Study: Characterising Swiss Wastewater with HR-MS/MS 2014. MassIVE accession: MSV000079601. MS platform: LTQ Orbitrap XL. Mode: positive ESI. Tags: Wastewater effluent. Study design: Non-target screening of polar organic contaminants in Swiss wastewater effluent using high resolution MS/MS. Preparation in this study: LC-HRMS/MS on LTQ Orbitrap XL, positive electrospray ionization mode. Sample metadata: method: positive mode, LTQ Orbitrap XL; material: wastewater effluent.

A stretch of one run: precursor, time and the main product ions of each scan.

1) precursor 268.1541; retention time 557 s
big peaks (50-100%) | 250.9121,205.0189
mid-size peaks (15-50%) | 250.0838,232.9843
small peaks (0-15%) | 235.9247,232.0349,225.9331,223.9232,222.1080

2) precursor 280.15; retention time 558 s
big peaks (50-100%) | 262.0010,237.9947
mid-size peaks (15-50%) | 247.9063,243.8408
small peaks (0-15%) | 265.1154,262.9853,252.0645,244.9648,236.1083,234.1341,224.0355,222.0396,221.1722,219.9893,216.8937,216.0405,209.9908,199.2075,196.2127,195.1174,192.0104,173.9892,167.0564,136.0487,116.9768

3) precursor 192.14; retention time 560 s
big peaks (50-100%) | 174.0014
mid-size peaks (15-50%) | 118.8645
small peaks (0-15%) | 175.0257,159.8927,155.9970,150.0271

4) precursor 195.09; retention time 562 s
big peaks (50-100%) | 176.9240,137.9003
mid-size peaks (15-50%) | 166.8792,152.8377,149.0178,135.0183
small peaks (0-15%) | 179.8891,163.0314,139.0485,132.8713,124.9553,109.9004,88.8625

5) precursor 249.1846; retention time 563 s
big peaks (50-100%) | 230.9952
mid-size peaks (15-50%) | 207.1416,204.9179,203.0249,188.9921
small peaks (0-15%) | 234.1478,232.1054,220.9762,216.9895,213.1043,193.0259,191.0004,186.9531,181.9626,176.9070,174.9632,172.9793,171.0604,165.0163,161.0275,150.9568,146.9345,133.0043,123.0119,120.9053,111.0274

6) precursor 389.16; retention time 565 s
big peaks (50-100%) | 389.1640
mid-size peaks (15-50%) | 201.0461
small peaks (0-15%) | 385.2168,330.7059,273.2169,267.8322,235.7969,78.9456,72.0036

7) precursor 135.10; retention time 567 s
big peaks (50-100%) | 106.9868
mid-size peaks (15-50%) | 120.0295,58.9583
small peaks (0-15%) | 119.2500,117.2500,92.8333

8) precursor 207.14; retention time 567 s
big peaks (50-100%) | 189.0165
mid-size peaks (15-50%) | 179.0144,165.0521,160.9187,150.9553,147.0063,145.0399,132.9338,129.0161
small peaks (0-15%) | 192.0675,174.9879,170.9795,162.0618,149.0044,130.9617,123.0613,119.1118,107.0219,88.9614,71.9066

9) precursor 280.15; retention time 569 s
big peaks (50-100%) | 262.0849
mid-size peaks (15-50%) | 263.1160,252.0313,247.9183,237.9626,234.0535
small peaks (0-15%) | 264.9995,251.1513,244.8752,244.0873,237.0808,236.0372,234.9038,233.0225,224.1039,220.1349,216.9401,216.0103,209.8990,195.8570,166.0526,148.9241,136.0372,130.0958

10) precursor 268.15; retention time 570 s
big peaks (50-100%) | 250.9216,250.0197
mid-size peaks (15-50%) | 235.9217,232.9005,204.9841
small peaks (0-15%) | 253.0436,240.0868,238.9866,237.0589,231.9308,226.1304,224.1369,222.1337,215.0144,209.9019,208.0942,190.0305,182.0636

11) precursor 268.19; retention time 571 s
big peaks (50-100%) | 250.9595,250.0442
mid-size peaks (15-50%) | 232.9114
small peaks (0-15%) | 253.9232,253.0853,240.0555,239.0097,236.8946,235.9948,226.1091,223.9863,221.9762,215.0361,210.0002,208.9687,208.0331,205.0408,182.0930,168.0567

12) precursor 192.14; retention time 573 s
big peaks (50-100%) | 174.0247
mid-size peaks (15-50%) | 118.8585,107.9164
small peaks (0-15%) | 175.0212,164.0078,155.9661,146.0717

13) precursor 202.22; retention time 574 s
big peaks (50-100%) | 184.0517,145.9149
mid-size peaks (15-50%) | 174.0472
small peaks (0-15%) | 187.0421,185.0717,172.9881,160.0200,155.8564,146.9993,140.0095,132.0256,71.0031,61.9500

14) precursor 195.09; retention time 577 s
big peaks (50-100%) | 176.9281,137.8850
mid-size peaks (15-50%) | 167.0340,149.0188,134.9786
small peaks (0-15%) | 163.0290,159.0056,152.9888,151.0677,138.8588,135.9197,134.0097,133.0474,124.8833,110.9489,106.9602,89.0068

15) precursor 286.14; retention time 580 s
big peaks (50-100%) | 267.9778,242.0079,169.9730
mid-size peaks (15-50%) | 269.0762
small peaks (0-15%) | 258.0053,254.1153,250.0463,240.0119,230.1187,228.0629,226.0623,223.9514,222.9861,221.9004,208.0562,142.9497

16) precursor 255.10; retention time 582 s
big peaks (50-100%) | 208.9252
mid-size peaks (15-50%) | 237.0255,198.9962,195.0116
small peaks (0-15%) | 218.9720,142.9392

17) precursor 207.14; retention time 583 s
big peaks (50-100%) | 188.9414,158.9483
mid-size peaks (15-50%) | 179.0173,177.0429,174.9293,165.0126,160.9519,151.0302,144.9632,133.0309
small peaks (0-15%) | 162.0479,148.9530,146.9488,136.9674,134.9617,129.0567,122.9960,105.0449,88.9206,71.9158

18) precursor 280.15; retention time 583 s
big peaks (50-100%) | 201.8869,200.9138
small peaks (0-15%) | 263.1203,262.0186,251.9315,248.0282,237.0462,234.1107,219.9749,195.9603

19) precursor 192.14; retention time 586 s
big peaks (50-100%) | 174.0254
mid-size peaks (15-50%) | 118.8910
small peaks (0-15%) | 156.0157

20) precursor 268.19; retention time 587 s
big peaks (50-100%) | 250.9504
mid-size peaks (15-50%) | 250.0076,232.9992
small peaks (0-15%) | 252.9890,238.1139,236.9039,235.9968,224.1041,221.9525,208.0557

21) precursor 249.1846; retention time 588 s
big peaks (50-100%) | 231.1737,161.0956
mid-size peaks (15-50%) | 191.1423,189.1632,189.1270,175.1112,147.1163,133.1006
small peaks (0-15%) | 249.1841,213.1633,207.1737,207.1375,205.1586,187.1475,177.1272,173.1320,171.1162,161.1318,157.1006,145.1008,131.0850,119.0849,119.0486

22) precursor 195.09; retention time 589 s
big peaks (50-100%) | 176.9628,137.9072
mid-size peaks (15-50%) | 152.9467,149.0742
small peaks (0-15%) | 166.9211,164.9080,163.0002,139.0587,135.9902,135.0294,124.9846,120.9297,110.9983

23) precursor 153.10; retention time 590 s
big peaks (50-100%) | 134.8902,82.8865
mid-size peaks (15-50%) | 135.8822,110.9793,109.0628,107.0785,94.9171,83.9935
small peaks (0-15%) | 124.9589,97.0359,92.8603,81.0710,68.9697

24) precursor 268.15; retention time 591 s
big peaks (50-100%) | 251.0173
mid-size peaks (15-50%) | 250.0546,233.0802
small peaks (0-15%) | 238.0165,235.8981,222.1527,208.0425

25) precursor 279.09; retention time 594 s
big peaks (50-100%) | 279.0927
mid-size peaks (15-50%) | 247.0735,201.0458
small peaks (0-15%) | 266.3241,248.8727,223.0408,219.0560,191.8252,189.0343,171.1029,160.1208,149.0228,120.0360,109.8543,104.0291,86.9060,54.0757

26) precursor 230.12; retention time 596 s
big peaks (50-100%) | 212.0233,187.9167,144.9655
mid-size peaks (15-50%) | 213.0087,173.9190,145.9833
small peaks (0-15%) | 201.9460,198.1562,185.0472,119.0694,117.0298,97.9386,85.8890

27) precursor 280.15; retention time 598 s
big peaks (50-100%) | 247.9474
mid-size peaks (15-50%) | 263.0358,262.0364,237.0124,201.9937,201.0087
small peaks (0-15%) | 252.0188,251.0833,246.9697,237.9449,234.1155,222.1458,220.1668,211.9498,206.0302,196.1711,153.1702

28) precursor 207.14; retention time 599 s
big peaks (50-100%) | 158.8703
mid-size peaks (15-50%) | 188.9694,179.0148,176.9501,164.8797,151.0662,146.9239,132.9738
small peaks (0-15%) | 192.1071,171.1040,163.0826,160.9606,149.0073,144.8762,137.0019,135.0856,131.0548,128.9222,119.0410

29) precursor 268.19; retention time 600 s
big peaks (50-100%) | 250.9969
mid-size peaks (15-50%) | 250.0139,233.1693
small peaks (0-15%) | 232.0648,226.0217,224.0758

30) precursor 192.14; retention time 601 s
big peaks (50-100%) | 174.0118
mid-size peaks (15-50%) | 135.9052,118.8731
small peaks (0-15%) | 174.8682,156.0505,150.0309,93.9296

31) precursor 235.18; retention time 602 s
big peaks (50-100%) | 178.9509
mid-size peaks (15-50%) | 216.9910,192.9841,188.9177
small peaks (0-15%) | 206.8841,191.0783,188.0291,174.9658,160.9766,146.9536

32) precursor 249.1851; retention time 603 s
big peaks (50-100%) | 231.0022
mid-size peaks (15-50%) | 191.0093,170.9350
small peaks (0-15%) | 213.0179,207.0179,205.1157,188.9947,172.9585,166.9884

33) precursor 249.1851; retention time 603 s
big peaks (50-100%) | 231.1741,189.1636,161.0959,133.1008
mid-size peaks (15-50%) | 191.1428,189.1270,175.1114,173.1325,171.1023,161.1323,147.1165,135.1164,121.1008,119.0852
small peaks (0-15%) | 249.1854,213.1644,207.1752,207.1374,187.1474,177.1272,171.1172,159.1166,157.1007,149.1323,145.1009,131.0855,107.0851,105.0696

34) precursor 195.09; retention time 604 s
big peaks (50-100%) | 176.9683,137.9001
mid-size peaks (15-50%) | 149.0194
small peaks (0-15%) | 178.8100,177.9436,163.1075,152.9970,139.0058,135.0655,132.8435,126.9772,109.8871,88.9178

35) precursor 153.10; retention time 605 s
big peaks (50-100%) | 135.9626,134.9429,83.0199
mid-size peaks (15-50%) | 125.0013,121.0616,111.0551,106.9397,97.0329,95.0032,93.0896
small peaks (0-15%) | 109.0704,83.9123

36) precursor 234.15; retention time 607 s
big peaks (50-100%) | 177.9129
mid-size peaks (15-50%) | 217.0097,215.9362
small peaks (0-15%) | 218.9203,205.9755,202.0082,192.1024,190.0238,187.9438,175.8852,174.9531,173.9811,160.0052,146.0768

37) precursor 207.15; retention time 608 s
big peaks (50-100%) | 188.9300,174.9810,146.9555
mid-size peaks (15-50%) | 179.0583,165.0021,161.0226,159.0021,151.0592,133.0040,131.1301
small peaks (0-15%) | 192.0421,176.9493,171.0650,163.0196,161.8426,149.0761,144.8486,136.9585,131.9430,129.0889,123.0244,119.0049,109.0900,104.9388,88.9757,72.9439,72.0345

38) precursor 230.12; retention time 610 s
big peaks (50-100%) | 144.9060
mid-size peaks (15-50%) | 212.1139,187.9171,185.0206,173.9440,99.9208
small peaks (0-15%) | 213.0812,195.0210,187.1292,175.0639,145.8559,143.0298,138.0491,118.8622,117.0339,97.9734,86.0383

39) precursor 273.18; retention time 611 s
big peaks (50-100%) | 255.0138
mid-size peaks (15-50%) | 227.1384,212.9843,171.0598
small peaks (0-15%) | 258.0265,245.2168,231.0872,229.0778,217.1405,203.0208,201.9193,201.0255,199.1045,187.1326,167.0735,158.9520,153.0258

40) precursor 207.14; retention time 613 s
big peaks (50-100%) | 188.9929,174.9394
mid-size peaks (15-50%) | 151.0735,147.0461
small peaks (0-15%) | 192.0653,179.0812,165.0302,163.0989,161.0449,157.0713,149.0004,145.0797,136.9477,132.9424,131.8867,128.9427,119.1028,88.8768

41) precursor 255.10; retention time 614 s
big peaks (50-100%) | 237.0756
mid-size peaks (15-50%) | 237.9393,212.9743,209.1210,198.9860
small peaks (0-15%) | 227.1550,219.8531,219.1663,211.2647,195.0008,190.9345,182.8479,181.0159,171.1081,168.9936,152.8634,143.0334

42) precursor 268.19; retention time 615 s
big peaks (50-100%) | 250.9627,250.1051,236.0757,232.9788,208.0253
small peaks (0-15%) | 236.9880,232.0714,226.1671,224.2172,223.0965,222.1130,212.0482,205.1503,204.0857,187.0853,175.9248,159.1040,157.1043

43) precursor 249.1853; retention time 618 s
big peaks (50-100%) | 231.0260
mid-size peaks (15-50%) | 170.9335
small peaks (0-15%) | 213.0783,203.0031,190.9924,189.0120,174.9050,172.9356,167.0344

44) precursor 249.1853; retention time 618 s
big peaks (50-100%) | 231.1744,161.1323,161.0960,133.1010
mid-size peaks (15-50%) | 191.1422,189.1635,189.1269,175.1482,175.1115,173.1330,171.1026,147.1166,121.1008,119.0854
small peaks (0-15%) | 213.1649,203.1434,187.1477,171.1177,163.1109,159.1164,157.1021,145.1015,143.0855,135.1163,135.0804,131.0853,109.1002,107.0852

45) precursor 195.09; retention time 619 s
big peaks (50-100%) | 177.0334,137.8584
mid-size peaks (15-50%) | 153.0199,149.0399,132.9909
small peaks (0-15%) | 166.9194,138.9631,134.9139,110.9518,88.9412

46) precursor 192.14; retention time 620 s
big peaks (50-100%) | 174.0215
mid-size peaks (15-50%) | 155.9881,118.8595
small peaks (0-15%) | 159.9799,115.8600

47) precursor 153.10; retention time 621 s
big peaks (50-100%) | 135.0654,82.8817
mid-size peaks (15-50%) | 135.9292,120.9301,95.0309
small peaks (0-15%) | 138.0436,124.9925,111.1434,108.9169,93.0081,84.9934,83.8751,81.0820,69.0722

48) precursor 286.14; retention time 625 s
big peaks (50-100%) | 268.0264
mid-size peaks (15-50%) | 268.9993,257.9696,253.9537,244.0578
small peaks (0-15%) | 239.9814,235.9330,230.0611,229.0993,228.0910,224.0936,216.0673,214.0694,213.0315,211.8306,201.9074,200.9691

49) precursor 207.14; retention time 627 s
big peaks (50-100%) | 188.9421,174.8865
mid-size peaks (15-50%) | 179.0343,164.9138,160.9532,150.9734,146.9223,132.9139
small peaks (0-15%) | 192.0999,162.9638,144.9414,136.9181,128.9917,119.0663,105.0557,89.0160,71.8954

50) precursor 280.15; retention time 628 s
big peaks (50-100%) | 247.9422
mid-size peaks (15-50%) | 262.9618,262.0650
small peaks (0-15%) | 264.9293,251.9467,247.1121,245.0269,234.1162,220.1108,212.0252,195.1031

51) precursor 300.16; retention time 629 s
big peaks (50-100%) | 282.1659,267.9260
mid-size peaks (15-50%) | 283.1595,272.0685,254.0750,242.1416,236.0294,198.9714
small peaks (0-15%) | 273.3235,265.0104,263.9908,257.9814,257.1204,256.0880,240.1331,234.2232,230.0826,226.1406,224.9353,214.9809,201.8006,201.0610,200.0294,198.1443,197.0849,146.1471
